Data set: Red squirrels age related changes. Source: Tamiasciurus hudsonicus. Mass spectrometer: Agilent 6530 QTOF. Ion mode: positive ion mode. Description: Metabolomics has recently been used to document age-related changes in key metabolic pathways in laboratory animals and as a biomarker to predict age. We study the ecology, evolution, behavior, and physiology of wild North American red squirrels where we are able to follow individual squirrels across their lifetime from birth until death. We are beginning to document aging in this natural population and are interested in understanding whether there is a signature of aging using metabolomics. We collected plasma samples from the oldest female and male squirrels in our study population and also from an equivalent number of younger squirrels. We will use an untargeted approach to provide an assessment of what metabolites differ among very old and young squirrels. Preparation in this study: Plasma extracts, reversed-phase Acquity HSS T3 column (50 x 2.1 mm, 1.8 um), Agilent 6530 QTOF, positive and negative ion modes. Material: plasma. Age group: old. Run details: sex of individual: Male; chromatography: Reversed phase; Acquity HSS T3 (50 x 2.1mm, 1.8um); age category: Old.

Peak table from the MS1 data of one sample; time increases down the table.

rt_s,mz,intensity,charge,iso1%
1680,895.728,1.2e4,-,-
1680,897.734,4.3e3,-,-
1681,877.739,4.0e3,-,-
1681,956.777,3.2e3,-,-
1683,619.528,3.2e3,1,46
1683,933.739,2.9e3,1,65
1684,955.783,4.7e3,-,-
1684,927.815,1.3e4,-,-
1684,912.800,6.7e3,1,72
1686,926.818,1.8e4,-,-
1686,897.742,4.1e3,-,-
1686,961.713,3.4e3,-,-
1687,928.814,5.8e3,-,-
1688,841.715,5.2e3,1,65
1689,158.999,2.8e3,-,-
1692,876.752,3.4e3,1,88
1693,891.718,4.6e3,-,-
1694,460.357,3.4e3,-,-
1697,892.722,2.8e3,1,78
1697,954.819,3.1e3,-,-
1697,599.505,3.0e3,-,-
1698,914.797,2.9e3,-,-
1698,633.509,6.5e3,1,45
1699,856.714,4.4e3,-,-
1699,751.586,4.8e3,1,57
1699,885.677,3.8e3,-,-
1700,690.637,3.8e3,-,-
1700,701.550,7.1e3,1,52
1701,908.764,5.4e3,-,-
1701,182.972,5.2e3,-,-
1701,953.760,3.1e3,-,-
1702,668.656,6.5e3,1,53
1702,937.741,3.9e3,-,-
1702,305.019,3.3e3,-,-
1702,167.067,2.9e3,-,-
1703,951.744,3.5e3,1,58
1703,876.755,3.0e3,-,-
1704,955.779,3.2e3,-,-
1705,935.735,1.1e4,1,65
1705,931.763,5.2e3,-,-
1705,891.727,3.3e3,1,57
1706,646.549,8.1e3,-,-
1707,907.761,1.2e4,-,-
1707,645.546,1.9e4,-,-
1707,605.549,3.0e3,-,-
1708,74.097,4.0e3,-,-
1709,847.601,3.6e3,1,76
1710,618.621,1.1e4,1,53
1710,847.591,4.2e3,-,-
1710,577.518,2.9e3,1,43
1710,885.766,2.9e3,-,-
1710,636.631,1.8e4,1,50
1712,393.298,3.0e3,-,-
1712,855.742,5.8e3,-,-
1712,949.733,5.7e3,-,-
1713,883.767,9.7e3,1,50
1713,879.746,8.3e3,1,64
1713,923.746,2.9e3,-,-
1713,932.769,2.8e3,-,-
1713,844.683,4.6e3,-,-
1713,925.781,3.9e3,-,-
1714,950.740,3.6e3,-,-
1714,305.020,2.8e3,-,-
1714,929.760,9.1e3,-,-
1714,717.552,3.4e3,1,57
1715,167.011,6.8e3,-,-
1715,928.826,5.0e3,-,-
1715,845.675,3.7e3,-,-
1715,759.566,3.0e3,-,-
1715,945.755,2.8e3,-,-
1716,658.778,5.8e3,-,-
1716,950.000,4.5e3,-,-
1716,844.914,4.5e3,-,-
1717,883.006,1.1e4,-,-
1717,936.000,7.6e3,1,62
1717,913.054,5.3e3,1,75
1717,701.732,4.7e3,-,-
1717,885.940,3.4e3,-,-
1718,919.995,1.1e4,-,-
1718,928.062,1.1e4,-,-
1719,159.007,3.0e3,-,-
1719,927.076,1.7e4,-,-
1719,938.010,2.9e3,-,-
1722,167.078,2.9e3,-,-
1723,933.035,3.1e3,-,-
1723,684.797,2.8e3,-,-
1723,735.784,9.6e3,-,-
1723,833.841,4.2e3,1,59
1723,885.951,3.1e3,-,-
1724,659.693,4.1e3,1,49
1726,817.933,3.3e3,1,55
1726,743.760,3.0e3,1,60
1726,736.788,5.1e3,1,34
1726,917.998,2.8e3,-,-
1729,885.966,3.2e3,-,-
1729,910.003,2.9e3,-,-
1730,934.997,2.9e3,-,-
1732,881.763,1.3e4,-,-
1732,932.780,3.2e3,-,-
1733,603.681,5.9e3,1,40
